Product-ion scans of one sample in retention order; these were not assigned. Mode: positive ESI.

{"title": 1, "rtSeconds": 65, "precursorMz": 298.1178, "mz": [234.109,167.074,167.053,166.072,153.039,132.079,120.083,119.050,103.056,91.054], "intensity": [0.092,0.108,0.141,1.000,0.178,0.149,0.075,0.107,0.074,0.070]}

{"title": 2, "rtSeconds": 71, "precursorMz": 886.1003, "mz": [714.453,644.005,643.964,593.815,592.067,367.161,267.074,266.081,265.080,204.093], "intensity": [0.066,0.160,0.064,0.059,0.057,0.055,0.058,0.121,1.000,0.078]}

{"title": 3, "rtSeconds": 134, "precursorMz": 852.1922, "mz": [622.032,621.974,249.176,233.147,232.174,231.171,229.154,204.087,132.102,118.087], "intensity": [0.255,0.046,0.043,0.060,0.102,1.000,0.251,0.163,0.069,0.074]}

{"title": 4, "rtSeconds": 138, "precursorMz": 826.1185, "mz": [623.036,622.032,621.907,206.102,205.097,189.072,188.071,159.094,146.060], "intensity": [0.136,1.000,0.032,0.032,0.224,0.048,0.546,0.021,0.037]}

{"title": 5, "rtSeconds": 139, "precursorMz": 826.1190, "mz": [624.028,623.036,622.032,206.099,205.097,189.073,188.070], "intensity": [0.021,0.146,1.000,0.031,0.249,0.052,0.564]}

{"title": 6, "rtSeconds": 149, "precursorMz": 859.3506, "mz": [705.354,704.348,528.197,366.137,325.117,274.098,204.086,186.074,173.090,163.061], "intensity": [0.246,0.567,0.247,0.714,0.302,0.260,1.000,0.218,0.443,0.380]}

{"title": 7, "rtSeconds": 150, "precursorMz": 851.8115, "mz": [622.032,366.139,292.104,275.097,274.091,231.168,229.153,204.087,168.068,167.033], "intensity": [0.117,0.545,0.349,0.103,1.000,0.565,0.920,0.355,0.151,0.121]}

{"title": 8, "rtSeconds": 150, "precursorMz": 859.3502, "mz": [705.349,704.342,528.192,501.266,366.138,325.116,274.090,204.086,173.094,163.059], "intensity": [0.231,0.743,0.239,0.164,0.602,0.292,0.192,1.000,0.275,0.707]}

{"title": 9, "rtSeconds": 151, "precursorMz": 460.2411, "mz": [258.106,212.099,201.087,187.071,183.078,159.076,157.132,147.113,141.067,129.102], "intensity": [0.270,0.126,0.125,1.000,0.157,0.347,0.170,0.148,0.219,0.118]}

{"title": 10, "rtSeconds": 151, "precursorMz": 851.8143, "mz": [622.028,366.141,292.104,274.092,231.168,230.158,229.154,204.087,168.067,163.061], "intensity": [0.122,0.386,0.291,0.550,0.619,0.131,1.000,0.366,0.113,0.104]}

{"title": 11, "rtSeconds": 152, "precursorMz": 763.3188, "mz": [705.352,704.348,366.140,274.142,204.086,186.075,173.092,168.068,163.060,145.049], "intensity": [0.114,0.233,0.117,0.122,1.000,0.167,0.255,0.148,0.297,0.110]}

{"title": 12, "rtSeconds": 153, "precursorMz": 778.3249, "mz": [704.344,532.256,501.267,366.136,274.145,204.086,173.091,163.060,145.047,138.054], "intensity": [0.276,0.135,0.102,0.165,0.100,1.000,0.312,0.353,0.115,0.115]}

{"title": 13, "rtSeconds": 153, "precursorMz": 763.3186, "mz": [705.356,704.345,366.140,274.134,205.092,204.087,173.090,168.066,163.060,138.055], "intensity": [0.122,0.362,0.172,0.115,0.190,1.000,0.237,0.116,0.218,0.220]}

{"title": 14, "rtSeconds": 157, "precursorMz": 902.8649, "mz": [791.392,528.198,366.145,325.112,205.089,204.088,163.061,127.058,126.054,109.036], "intensity": [0.142,0.170,0.294,0.101,0.094,1.000,0.335,0.088,0.117,0.090]}

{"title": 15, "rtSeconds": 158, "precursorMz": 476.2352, "mz": [346.130,345.128,327.119,302.126,284.113,259.119,229.118,216.124,201.122,197.125], "intensity": [0.203,1.000,0.509,0.210,0.194,0.238,0.089,0.095,0.118,0.093]}

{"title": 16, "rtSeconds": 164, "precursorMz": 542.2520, "mz": [252.110,251.102,244.129,226.117,223.109,215.136,203.111,185.173,136.078,136.062], "intensity": [0.117,0.427,0.101,0.094,1.000,0.115,0.090,0.094,0.094,0.108]}

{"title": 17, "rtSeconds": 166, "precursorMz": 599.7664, "mz": [367.131,366.127,348.119,338.132,235.142,234.143,203.059,175.069,137.075,136.076], "intensity": [0.132,0.367,0.405,0.095,0.099,0.114,0.116,0.140,0.095,1.000]}

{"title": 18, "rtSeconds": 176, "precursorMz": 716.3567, "mz": [610.284,442.232,371.192,329.145,259.108,258.107,257.125,187.073,186.087,161.093], "intensity": [0.260,0.264,0.570,0.336,0.238,1.000,0.207,0.344,0.294,0.268]}

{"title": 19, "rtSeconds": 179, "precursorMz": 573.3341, "mz": [573.332,372.223,270.182,259.137,229.121,215.140,185.129,185.092,175.119,86.099], "intensity": [1.000,0.092,0.092,0.190,0.096,0.169,0.099,0.241,0.305,0.135]}

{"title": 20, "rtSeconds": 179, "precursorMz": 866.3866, "mz": [866.392,458.193,409.201,367.146,366.147,329.144,258.106,245.189,240.098,204.081], "intensity": [1.000,0.149,0.174,0.071,0.079,0.233,0.169,0.137,0.128,0.117]}

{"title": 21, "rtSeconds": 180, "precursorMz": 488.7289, "mz": [458.237,343.207,276.135,272.172,255.148,229.124,187.107,177.100,175.113,120.082], "intensity": [0.206,0.361,0.327,0.163,0.273,0.120,0.141,0.207,0.171,1.000]}

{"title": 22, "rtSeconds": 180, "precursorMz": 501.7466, "mz": [416.258,345.222,315.129,246.079,245.076,232.139,218.084,217.082,181.061,175.118], "intensity": [0.098,0.089,0.087,0.098,1.000,0.092,0.095,0.720,0.146,0.104]}

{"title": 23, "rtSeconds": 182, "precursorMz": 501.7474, "mz": [416.258,246.080,245.075,244.090,232.140,218.088,217.082,201.125,181.061,102.056], "intensity": [0.125,0.168,1.000,0.076,0.159,0.105,0.648,0.080,0.126,0.086]}

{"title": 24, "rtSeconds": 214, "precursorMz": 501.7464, "mz": [416.260,246.077,245.076,244.094,217.081,215.136,199.071,181.062,175.119,129.099], "intensity": [0.207,0.108,1.000,0.115,0.801,0.127,0.104,0.192,0.142,0.115]}

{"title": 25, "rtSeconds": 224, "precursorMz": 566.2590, "mz": [493.253,365.184,337.195,229.091,219.099,201.086,155.081,136.076,129.066,102.056], "intensity": [0.098,0.136,0.099,0.092,0.237,1.000,0.089,0.203,0.089,0.256]}

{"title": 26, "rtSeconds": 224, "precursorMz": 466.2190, "mz": [365.195,309.124,221.091,199.177,195.086,147.079,136.075,110.071,90.053,86.098], "intensity": [0.190,0.163,0.173,0.208,0.161,0.489,1.000,0.252,0.155,0.159]}

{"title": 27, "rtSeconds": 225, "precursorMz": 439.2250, "mz": [396.146,356.145,267.105,227.103,216.140,215.138,199.107,171.113,143.117,110.070], "intensity": [0.344,0.335,0.289,0.194,0.257,1.000,0.308,0.274,0.683,0.833]}

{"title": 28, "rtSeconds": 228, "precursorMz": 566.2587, "mz": [566.266,521.726,493.255,365.189,258.106,219.097,202.088,201.086,136.075,102.055], "intensity": [0.050,0.051,0.100,0.066,0.102,0.208,0.101,1.000,0.184,0.152]}

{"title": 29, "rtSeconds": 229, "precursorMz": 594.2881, "mz": [592.314,478.263,460.249,430.158,416.262,301.113,245.077,187.072,186.087,158.093], "intensity": [0.336,0.173,0.229,0.485,0.198,0.291,0.283,0.212,1.000,0.354]}

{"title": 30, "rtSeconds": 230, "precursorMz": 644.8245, "mz": [628.291,602.329,529.224,512.200,430.156,400.182,285.153,232.139,214.118,197.091], "intensity": [0.181,0.200,0.326,0.175,0.160,0.211,0.323,0.233,1.000,0.177]}

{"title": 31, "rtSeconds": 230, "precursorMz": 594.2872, "mz": [592.314,430.151,335.234,315.166,301.108,245.075,232.144,186.088,158.092,141.064], "intensity": [0.433,0.663,0.191,0.181,0.385,0.254,0.190,1.000,0.576,0.214]}

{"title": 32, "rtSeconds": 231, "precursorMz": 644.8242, "mz": [628.293,602.325,529.224,512.198,430.158,416.259,400.182,285.154,232.138,214.117], "intensity": [0.199,0.237,0.365,0.167,0.182,0.168,0.208,0.331,0.283,1.000]}

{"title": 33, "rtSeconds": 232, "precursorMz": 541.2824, "mz": [480.174,275.170,215.137,188.146,187.144,174.054,146.062,136.076,124.089,110.071], "intensity": [0.087,0.106,0.207,0.149,1.000,0.083,0.109,0.083,0.070,0.083]}

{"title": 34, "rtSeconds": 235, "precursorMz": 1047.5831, "mz": [533.288,532.289,514.282,499.293,498.279,496.272,481.279,480.277,478.262,462.266], "intensity": [0.159,0.652,0.375,0.192,0.182,0.347,0.396,1.000,0.156,0.320]}

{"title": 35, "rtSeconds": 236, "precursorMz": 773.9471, "mz": [516.298,499.293,498.288,482.280,481.281,480.278,463.271,462.267,337.252,126.022], "intensity": [0.101,0.058,0.215,0.084,0.303,1.000,0.057,0.213,0.028,0.037]}

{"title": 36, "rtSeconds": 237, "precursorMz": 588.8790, "mz": [482.287,481.285,480.282,462.270,337.242,229.159,229.123,147.169,146.166,126.021], "intensity": [0.067,0.085,0.251,0.246,0.063,0.063,0.122,0.108,1.000,0.090]}

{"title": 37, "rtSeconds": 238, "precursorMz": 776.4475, "mz": [516.298,499.292,498.288,482.279,481.279,480.277,463.269,462.265,355.261,126.023], "intensity": [0.071,0.068,0.234,0.095,0.304,1.000,0.068,0.216,0.028,0.048]}

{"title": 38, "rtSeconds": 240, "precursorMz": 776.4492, "mz": [516.299,499.292,498.287,482.279,481.281,480.278,463.271,462.267,337.252,126.022], "intensity": [0.081,0.078,0.226,0.101,0.321,1.000,0.054,0.209,0.031,0.051]}

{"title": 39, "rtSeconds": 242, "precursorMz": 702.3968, "mz": [481.283,480.279,463.262,462.262,338.252,319.240,242.153,197.124,143.082,126.022], "intensity": [0.281,1.000,0.162,0.358,0.164,0.134,0.241,0.132,0.301,0.203]}

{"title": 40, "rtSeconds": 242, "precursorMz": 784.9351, "mz": [539.274,538.280,516.291,499.294,498.284,482.280,481.278,480.277,463.271,462.267], "intensity": [0.097,0.461,0.131,0.077,0.193,0.087,0.293,1.000,0.088,0.143]}

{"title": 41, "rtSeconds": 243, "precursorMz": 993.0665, "mz": [517.298,516.314,481.288,480.281,462.260,440.238,439.239,438.240,435.264,433.255], "intensity": [0.041,0.087,0.136,0.273,0.037,0.058,0.210,1.000,0.038,0.038]}

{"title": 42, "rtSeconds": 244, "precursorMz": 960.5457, "mz": [890.512,889.498,888.491,499.288,498.284,498.232,481.277,480.276,463.254,462.261], "intensity": [0.080,0.236,0.548,0.146,0.458,0.089,0.303,1.000,0.114,0.134]}

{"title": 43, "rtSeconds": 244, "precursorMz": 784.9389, "mz": [539.288,538.280,516.299,498.288,482.281,481.281,480.279,480.223,462.266,337.254], "intensity": [0.158,0.480,0.159,0.299,0.099,0.240,1.000,0.072,0.199,0.068]}

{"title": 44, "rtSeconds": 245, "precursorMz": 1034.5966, "mz": [1032.595,1031.592,516.299,499.291,498.288,482.280,481.281,480.277,463.270,462.267], "intensity": [0.052,0.077,0.074,0.070,0.224,0.093,0.322,1.000,0.062,0.215]}

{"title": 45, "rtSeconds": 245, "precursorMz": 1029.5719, "mz": [517.300,516.297,499.290,498.287,482.279,481.279,480.276,463.269,462.266], "intensity": [0.022,0.084,0.053,0.243,0.047,0.239,1.000,0.046,0.181]}

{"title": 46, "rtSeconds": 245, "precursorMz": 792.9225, "mz": [547.362,538.286,498.292,481.271,480.279,462.277,338.252,337.262,147.050,126.020], "intensity": [0.076,0.084,0.088,0.185,1.000,0.264,0.074,0.071,0.066,0.104]}

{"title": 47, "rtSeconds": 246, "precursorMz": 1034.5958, "mz": [1032.595,1031.591,516.299,499.291,498.288,482.279,481.281,480.277,463.271,462.267], "intensity": [0.043,0.067,0.069,0.075,0.224,0.087,0.315,1.000,0.064,0.204]}

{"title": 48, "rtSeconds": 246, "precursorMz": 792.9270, "mz": [538.277,534.815,498.296,496.278,482.280,481.285,480.277,463.270,462.269,126.022], "intensity": [0.135,0.080,0.152,0.079,0.090,0.387,1.000,0.102,0.306,0.074]}

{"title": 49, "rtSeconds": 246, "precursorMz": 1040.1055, "mz": [1032.593,1031.592,539.302,538.280,532.298,516.300,498.288,482.273,481.281,480.279], "intensity": [0.323,0.506,0.111,0.252,0.354,0.215,0.297,0.139,0.432,1.000]}

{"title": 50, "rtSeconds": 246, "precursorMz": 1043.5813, "mz": [1033.598,1032.574,1031.583,538.274,533.291,532.289,516.298,498.281,481.279,480.275], "intensity": [0.210,0.422,0.639,0.429,0.180,0.696,0.346,0.257,0.417,1.000]}

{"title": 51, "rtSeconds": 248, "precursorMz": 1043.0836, "mz": [1032.606,1031.598,539.290,538.282,533.292,532.295,516.302,498.283,481.281,480.280], "intensity": [0.325,0.586,0.149,0.294,0.149,0.427,0.401,0.262,0.307,1.000]}

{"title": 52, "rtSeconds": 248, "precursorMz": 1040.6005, "mz": [1032.592,1031.586,538.279,533.295,532.289,516.299,499.303,498.293,481.279,480.278], "intensity": [0.538,0.907,0.664,0.307,0.562,0.384,0.238,0.435,0.273,1.000]}

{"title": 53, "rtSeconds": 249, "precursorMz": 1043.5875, "mz": [1032.602,1031.595,538.278,533.288,532.295,516.297,499.300,498.286,481.283,480.277], "intensity": [0.218,0.333,0.333,0.132,0.625,0.308,0.161,0.215,0.292,1.000]}

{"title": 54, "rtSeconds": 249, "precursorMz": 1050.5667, "mz": [1031.604,534.307,533.294,532.294,516.301,514.286,498.289,496.272,481.287,480.274], "intensity": [0.207,0.150,0.242,1.000,0.130,0.268,0.176,0.167,0.158,0.472]}

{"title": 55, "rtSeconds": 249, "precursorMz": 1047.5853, "mz": [538.277,532.293,516.302,498.285,496.286,481.280,480.276,479.271,478.264,462.268], "intensity": [0.340,0.499,0.196,0.271,0.197,0.220,1.000,0.197,0.370,0.324]}

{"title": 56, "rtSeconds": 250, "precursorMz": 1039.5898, "mz": [1033.598,1032.597,1031.588,532.293,516.298,500.283,498.291,482.277,481.274,480.279], "intensity": [0.237,0.360,0.654,0.667,0.641,0.234,0.386,0.254,0.301,1.000]}

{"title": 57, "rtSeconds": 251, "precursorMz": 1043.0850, "mz": [1033.605,1032.584,1031.608,538.280,533.292,532.297,516.301,498.287,496.273,480.275], "intensity": [0.188,0.326,0.497,0.554,0.201,0.758,0.235,0.328,0.352,1.000]}

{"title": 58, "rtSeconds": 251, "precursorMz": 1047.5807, "mz": [538.288,532.296,514.280,498.290,496.269,481.276,480.279,478.267,462.271,460.252], "intensity": [0.239,0.694,0.355,0.225,0.218,0.274,1.000,0.302,0.252,0.205]}

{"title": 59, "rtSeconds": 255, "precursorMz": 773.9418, "mz": [515.760,515.258,498.287,497.275,496.272,482.279,481.280,480.277,462.267,279.116], "intensity": [0.091,0.174,0.175,0.086,0.251,0.089,0.253,1.000,0.256,0.098]}

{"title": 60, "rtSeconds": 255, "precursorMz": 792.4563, "mz": [785.387,535.307,534.808,496.272,481.277,480.278,462.266,284.194,126.021,86.098], "intensity": [0.183,0.571,1.000,0.198,0.251,0.665,0.325,0.722,0.178,0.171]}

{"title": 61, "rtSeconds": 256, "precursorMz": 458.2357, "mz": [260.198,252.106,230.075,217.095,147.113,130.086,129.104,121.082,120.082,110.072], "intensity": [0.112,0.074,0.085,0.196,0.250,0.196,0.186,0.105,1.000,0.177]}

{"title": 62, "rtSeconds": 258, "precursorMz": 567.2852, "mz": [437.251,350.137,306.152,294.116,293.111,266.121,265.117,237.122,235.119,136.075], "intensity": [0.516,0.134,0.116,0.125,0.682,0.223,0.702,0.120,0.188,1.000]}

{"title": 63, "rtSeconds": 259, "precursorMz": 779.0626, "mz": [608.298,607.966,607.633,607.298,498.288,496.270,480.274,462.266,265.117,237.122], "intensity": [0.233,0.550,1.000,0.950,0.117,0.104,0.126,0.155,0.198,0.140]}

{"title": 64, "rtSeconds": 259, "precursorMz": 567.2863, "mz": [438.253,437.248,350.137,340.195,293.111,292.124,266.119,265.118,235.118,136.075], "intensity": [0.110,0.473,0.142,0.116,0.314,0.121,0.138,0.707,0.319,1.000]}

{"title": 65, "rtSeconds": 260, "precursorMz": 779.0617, "mz": [498.287,481.276,480.276,478.264,464.276,463.274,462.265,337.252,265.117,237.122], "intensity": [0.418,0.228,0.545,0.271,0.175,0.275,1.000,0.196,0.421,0.247]}

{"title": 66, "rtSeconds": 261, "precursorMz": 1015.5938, "mz": [517.304,516.298,499.291,498.287,481.279,480.276,464.275,463.270,462.266,337.252], "intensity": [0.076,0.286,0.176,0.677,0.208,0.791,0.141,0.274,1.000,0.110]}

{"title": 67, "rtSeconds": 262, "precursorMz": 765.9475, "mz": [517.298,516.299,499.292,498.287,482.279,481.278,480.276,464.274,463.269,462.265], "intensity": [0.095,0.297,0.159,0.640,0.104,0.243,0.705,0.196,0.322,1.000]}

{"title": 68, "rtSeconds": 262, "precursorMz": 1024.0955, "mz": [1016.596,1015.590,517.300,516.295,499.288,498.286,481.278,480.277,463.271,462.264], "intensity": [0.204,0.394,0.233,0.916,0.214,1.000,0.130,0.482,0.106,0.307]}

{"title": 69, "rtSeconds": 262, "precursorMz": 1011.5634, "mz": [516.296,499.291,498.285,496.267,481.278,480.275,478.252,464.261,463.271,462.265], "intensity": [0.250,0.148,0.702,0.085,0.144,0.754,0.096,0.073,0.250,1.000]}

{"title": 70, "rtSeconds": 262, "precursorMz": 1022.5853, "mz": [1016.599,1015.602,518.310,517.305,516.300,499.291,498.289,481.278,480.280,462.271], "intensity": [0.183,0.301,0.204,0.305,0.779,0.258,1.000,0.164,0.526,0.236]}

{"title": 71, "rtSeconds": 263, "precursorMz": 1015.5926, "mz": [517.303,516.300,500.297,499.287,498.288,481.281,480.275,464.265,463.269,462.267], "intensity": [0.121,0.484,0.088,0.206,0.752,0.273,0.788,0.094,0.385,1.000]}

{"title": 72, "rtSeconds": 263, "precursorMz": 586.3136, "mz": [462.266,213.158,186.169,185.164,173.091,147.113,145.098,120.080,110.072,86.098], "intensity": [0.152,0.300,0.147,1.000,0.155,0.120,0.246,0.269,0.094,0.111]}

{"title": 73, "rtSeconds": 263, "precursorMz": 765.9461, "mz": [517.299,516.298,499.291,498.286,482.281,481.276,480.275,464.278,463.271,462.267], "intensity": [0.163,0.448,0.216,0.727,0.101,0.162,0.553,0.164,0.290,1.000]}

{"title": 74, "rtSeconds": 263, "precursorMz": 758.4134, "mz": [498.284,484.300,481.274,480.274,464.270,463.268,462.267,338.259,337.253,185.165], "intensity": [0.232,0.107,0.130,0.497,0.193,0.135,1.000,0.091,0.172,0.118]}

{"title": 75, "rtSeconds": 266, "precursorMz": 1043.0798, "mz": [1033.602,1032.587,1031.589,538.286,533.320,516.297,499.287,498.287,480.276,462.262], "intensity": [0.426,0.661,1.000,0.311,0.260,0.659,0.297,0.821,0.500,0.368]}

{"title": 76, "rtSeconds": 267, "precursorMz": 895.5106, "mz": [638.865,638.361,637.863,498.283,480.274,463.262,462.262,425.308,326.240,227.175], "intensity": [0.600,0.929,1.000,0.404,0.564,0.324,0.948,0.423,0.417,0.264]}

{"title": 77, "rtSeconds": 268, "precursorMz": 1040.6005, "mz": [1033.595,1032.591,1031.592,538.288,533.319,516.301,499.294,498.285,480.277,462.275], "intensity": [0.343,0.685,1.000,0.253,0.272,0.887,0.188,0.616,0.483,0.297]}

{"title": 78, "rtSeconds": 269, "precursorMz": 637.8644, "mz": [588.372,489.305,425.310,327.244,326.242,228.177,227.174,200.182,199.179,199.142], "intensity": [0.091,0.094,0.182,0.158,0.608,0.143,1.000,0.079,0.559,0.133]}

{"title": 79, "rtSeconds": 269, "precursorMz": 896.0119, "mz": [687.352,638.874,638.371,637.865,498.283,480.274,462.265,425.310,326.242,227.175], "intensity": [0.296,0.354,0.769,1.000,0.296,0.707,0.768,0.564,0.334,0.422]}

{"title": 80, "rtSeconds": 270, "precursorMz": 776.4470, "mz": [517.300,516.298,499.289,498.287,481.280,480.276,464.265,463.269,462.265,337.251], "intensity": [0.111,0.326,0.200,0.603,0.228,0.724,0.106,0.337,1.000,0.103]}

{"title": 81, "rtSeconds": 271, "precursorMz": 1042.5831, "mz": [1033.602,1032.592,1031.586,538.278,533.324,516.296,499.295,498.291,480.277,462.263], "intensity": [0.375,0.697,1.000,0.191,0.270,0.740,0.181,0.738,0.364,0.297]}

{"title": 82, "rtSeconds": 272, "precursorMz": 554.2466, "mz": [554.244,536.237,344.128,337.260,213.163,211.146,199.144,126.023,120.084,110.072], "intensity": [1.000,0.150,0.065,0.099,0.139,0.089,0.075,0.125,0.116,0.111]}

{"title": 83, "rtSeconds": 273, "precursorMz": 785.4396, "mz": [540.285,539.285,538.281,520.268,516.299,498.287,481.274,480.277,463.270,462.266], "intensity": [0.135,0.158,1.000,0.117,0.151,0.481,0.103,0.425,0.309,0.830]}

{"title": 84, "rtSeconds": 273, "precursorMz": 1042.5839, "mz": [1033.578,1032.593,1031.590,538.278,533.324,516.302,498.293,481.277,480.272,462.266], "intensity": [0.257,0.666,1.000,0.313,0.271,0.593,0.507,0.202,0.359,0.241]}

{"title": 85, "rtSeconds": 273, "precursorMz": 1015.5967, "mz": [516.295,499.296,498.287,482.273,481.278,480.276,464.269,463.267,462.268,337.250], "intensity": [0.269,0.242,0.521,0.080,0.254,0.457,0.068,0.345,1.000,0.136]}

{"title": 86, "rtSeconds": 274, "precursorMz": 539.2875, "mz": [502.254,485.253,484.247,462.268,414.267,413.264,395.251,377.241,337.252,148.003], "intensity": [0.191,0.101,0.296,0.103,0.095,0.227,0.247,0.100,0.081,1.000]}

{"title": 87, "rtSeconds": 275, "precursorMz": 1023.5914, "mz": [1013.588,517.307,516.297,506.286,499.294,498.285,481.276,480.279,463.265,462.267], "intensity": [0.156,0.323,1.000,0.240,0.214,0.862,0.262,0.689,0.172,0.500]}

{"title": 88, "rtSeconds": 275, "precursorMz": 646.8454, "mz": [480.278,463.269,462.264,342.174,338.258,337.250,244.157,229.154,195.087,173.125], "intensity": [0.131,0.296,1.000,0.136,0.111,0.393,0.104,0.123,0.156,0.099]}

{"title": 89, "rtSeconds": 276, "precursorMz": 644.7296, "mz": [480.276,463.268,462.269,337.248,313.188,308.167,296.197,244.167,212.101,195.087], "intensity": [0.185,0.302,1.000,0.399,0.138,0.141,0.152,0.315,0.187,0.225]}

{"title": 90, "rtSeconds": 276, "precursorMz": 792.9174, "mz": [538.286,516.306,499.290,498.290,482.281,481.284,480.280,463.270,462.268,337.252], "intensity": [0.173,0.181,0.120,0.238,0.136,0.141,0.560,0.201,1.000,0.125]}

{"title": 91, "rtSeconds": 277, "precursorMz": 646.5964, "mz": [480.279,464.268,463.269,462.267,338.255,337.250,319.243,244.165,212.102,195.089], "intensity": [0.115,0.122,0.274,1.000,0.128,0.456,0.141,0.235,0.127,0.244]}

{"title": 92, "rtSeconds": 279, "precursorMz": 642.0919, "mz": [554.249,481.287,480.282,463.268,462.267,338.253,337.250,227.173,173.128,126.022], "intensity": [0.191,0.201,0.393,0.335,1.000,0.309,0.542,0.201,0.190,0.205]}

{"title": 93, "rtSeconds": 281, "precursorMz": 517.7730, "mz": [480.277,464.270,463.270,462.266,338.256,337.252,319.240,227.142,195.088,126.023], "intensity": [0.176,0.084,0.331,1.000,0.134,0.453,0.120,0.086,0.181,0.164]}

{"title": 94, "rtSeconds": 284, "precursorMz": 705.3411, "mz": [480.284,462.267,337.254,331.076,209.061,208.060,191.055,190.050,162.055,126.021], "intensity": [0.096,0.106,0.075,0.068,0.100,1.000,0.078,0.346,0.297,0.163]}

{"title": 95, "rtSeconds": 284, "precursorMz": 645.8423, "mz": [644.015,498.264,481.272,480.271,463.270,462.267,338.255,337.251,319.235,195.086], "intensity": [0.211,0.276,0.209,0.394,0.384,1.000,0.170,0.574,0.228,0.585]}

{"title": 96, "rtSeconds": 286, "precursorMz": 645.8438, "mz": [644.021,571.323,538.221,498.261,480.285,480.250,463.270,462.265,195.085,126.022], "intensity": [0.320,0.307,0.307,0.636,0.370,0.358,0.304,1.000,0.478,0.312]}

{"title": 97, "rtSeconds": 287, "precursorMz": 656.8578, "mz": [651.314,522.311,521.311,520.310,504.311,503.300,502.302,395.291,377.284,195.089], "intensity": [0.251,0.260,0.307,1.000,0.276,0.271,0.498,0.232,0.219,0.508]}

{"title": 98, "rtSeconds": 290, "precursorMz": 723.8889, "mz": [517.208,480.266,454.301,341.219,266.143,218.119,217.120,215.136,208.069,120.082], "intensity": [0.085,0.115,0.111,0.105,0.123,0.107,1.000,0.097,0.093,0.119]}

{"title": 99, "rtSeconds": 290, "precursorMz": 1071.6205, "mz": [557.329,556.324,540.333,523.327,522.320,521.310,520.309,516.294,502.290,498.293], "intensity": [0.150,0.216,0.148,0.250,0.577,0.298,1.000,0.154,0.200,0.159]}

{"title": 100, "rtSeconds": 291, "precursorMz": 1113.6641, "mz": [558.337,557.336,556.328,538.319,523.328,522.321,521.314,520.307,504.313,502.298], "intensity": [0.118,0.113,0.252,0.067,0.158,0.680,0.318,1.000,0.066,0.112]}

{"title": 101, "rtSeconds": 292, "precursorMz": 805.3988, "mz": [717.336,476.256,475.253,425.211,363.172,362.172,262.154,215.101,187.107,120.080], "intensity": [0.266,0.263,0.556,0.189,0.373,1.000,0.242,0.880,0.402,0.323]}

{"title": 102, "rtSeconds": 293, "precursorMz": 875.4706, "mz": [858.350,857.345,522.321,521.285,520.327,440.192,417.156,292.138,291.134,177.055], "intensity": [0.374,0.429,0.173,0.097,0.157,0.149,0.256,0.221,1.000,0.472]}

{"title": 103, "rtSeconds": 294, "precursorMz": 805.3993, "mz": [717.316,476.259,475.250,425.213,363.172,362.167,262.149,215.100,187.106,120.081], "intensity": [0.154,0.148,0.310,0.165,0.181,1.000,0.170,0.543,0.246,0.206]}

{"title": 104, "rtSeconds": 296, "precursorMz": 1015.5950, "mz": [522.285,516.301,500.301,498.291,482.293,481.279,480.280,465.289,464.284,462.267], "intensity": [0.109,0.105,0.096,0.142,0.305,0.088,0.269,0.207,1.000,0.206]}

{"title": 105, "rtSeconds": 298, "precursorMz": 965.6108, "mz": [482.294,467.316,466.315,464.281,449.307,448.303,431.298,430.294,413.287,412.282], "intensity": [0.158,0.287,0.854,0.503,0.168,0.659,0.379,1.000,0.256,0.761]}

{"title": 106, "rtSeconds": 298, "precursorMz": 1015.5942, "mz": [1015.593,999.597,522.288,516.296,500.301,498.288,483.292,482.294,480.273,464.283], "intensity": [0.194,0.237,0.200,0.270,0.418,0.255,0.206,0.870,0.175,1.000]}

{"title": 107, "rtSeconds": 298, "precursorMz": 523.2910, "mz": [504.272,487.267,486.266,361.251,331.083,150.004,149.005,148.004,147.119,120.080], "intensity": [0.066,0.133,0.390,0.088,0.110,0.062,0.090,1.000,0.079,0.057]}

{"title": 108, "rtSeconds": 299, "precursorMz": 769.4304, "mz": [524.294,522.287,483.300,482.298,466.284,465.286,464.284,464.226,187.104,177.057], "intensity": [0.057,0.251,0.121,0.309,0.148,0.288,1.000,0.077,0.130,0.057]}

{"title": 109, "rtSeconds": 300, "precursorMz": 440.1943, "mz": [351.084,201.119,187.142,178.061,177.054,177.023,146.067,146.029,145.028,130.073], "intensity": [0.235,0.081,0.100,0.133,1.000,0.080,0.070,0.124,0.322,0.087]}

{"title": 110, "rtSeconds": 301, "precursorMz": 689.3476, "mz": [480.278,464.264,463.273,462.265,337.252,208.059,192.067,174.055,146.060,126.020], "intensity": [0.492,0.239,0.173,0.284,0.217,0.190,1.000,0.518,0.520,0.253]}

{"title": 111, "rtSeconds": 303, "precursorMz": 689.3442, "mz": [480.274,462.265,337.250,227.178,192.065,174.055,146.058,136.074,126.024,120.084], "intensity": [0.280,0.164,0.233,0.179,1.000,0.275,0.702,0.160,0.191,0.191]}

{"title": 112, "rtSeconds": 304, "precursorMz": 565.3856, "mz": [563.336,529.351,439.326,438.316,437.339,402.230,277.219,165.092,133.063,126.024], "intensity": [1.000,0.052,0.087,0.268,0.062,0.078,0.102,0.136,0.057,0.050]}

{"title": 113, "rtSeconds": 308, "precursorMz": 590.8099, "mz": [416.332,361.169,229.150,227.167,221.097,220.095,218.153,199.182,159.090,116.070], "intensity": [0.224,0.327,0.272,0.179,0.167,1.000,0.161,0.248,0.260,0.141]}

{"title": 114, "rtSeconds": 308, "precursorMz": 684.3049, "mz": [508.287,359.204,358.202,234.074,222.074,205.124,192.107,191.102,151.075,126.022], "intensity": [0.325,0.193,0.195,0.245,0.168,0.244,0.164,0.369,1.000,0.582]}

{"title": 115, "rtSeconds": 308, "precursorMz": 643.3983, "mz": [587.351,481.290,395.310,326.238,277.124,228.172,227.174,199.176,177.048,86.100], "intensity": [0.121,0.127,0.121,0.177,0.102,0.098,1.000,0.285,0.113,0.102]}

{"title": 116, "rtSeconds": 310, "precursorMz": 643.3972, "mz": [431.324,413.310,326.252,228.170,227.177,215.101,201.128,199.177,157.131,130.086], "intensity": [0.139,0.122,0.136,0.115,1.000,0.085,0.078,0.169,0.111,0.085]}

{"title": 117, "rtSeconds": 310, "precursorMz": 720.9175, "mz": [718.342,546.216,395.292,389.230,371.206,316.191,216.142,215.139,185.164,149.099], "intensity": [0.060,0.104,0.107,0.070,0.050,0.201,0.112,1.000,0.058,0.062]}

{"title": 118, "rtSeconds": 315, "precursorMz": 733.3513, "mz": [712.342,494.210,476.195,379.294,363.166,333.179,263.122,262.116,235.118,234.121], "intensity": [0.258,0.176,0.134,0.335,0.190,0.181,0.222,0.545,0.148,1.000]}

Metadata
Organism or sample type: Mus musculus
Mass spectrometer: maXis
Preparation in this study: Frozen tissue extracted with methanol-water (7:3), sulfadimethoxine internal standard; reverse phase C18 LC, ESI positive, maXis Impact HD QTOF.
Sample: background: antibiotic treated (ampicillin, vancomycin, neomycin, metronidazole); treatment: gavage of Taurocholic acid; method: C18 reverse phase, ESI positive, maXis Impact HD; extract: methanol-water (7:3); health: healthy; material: ileum
Project: Antibiotic Mice All Tissue
Repository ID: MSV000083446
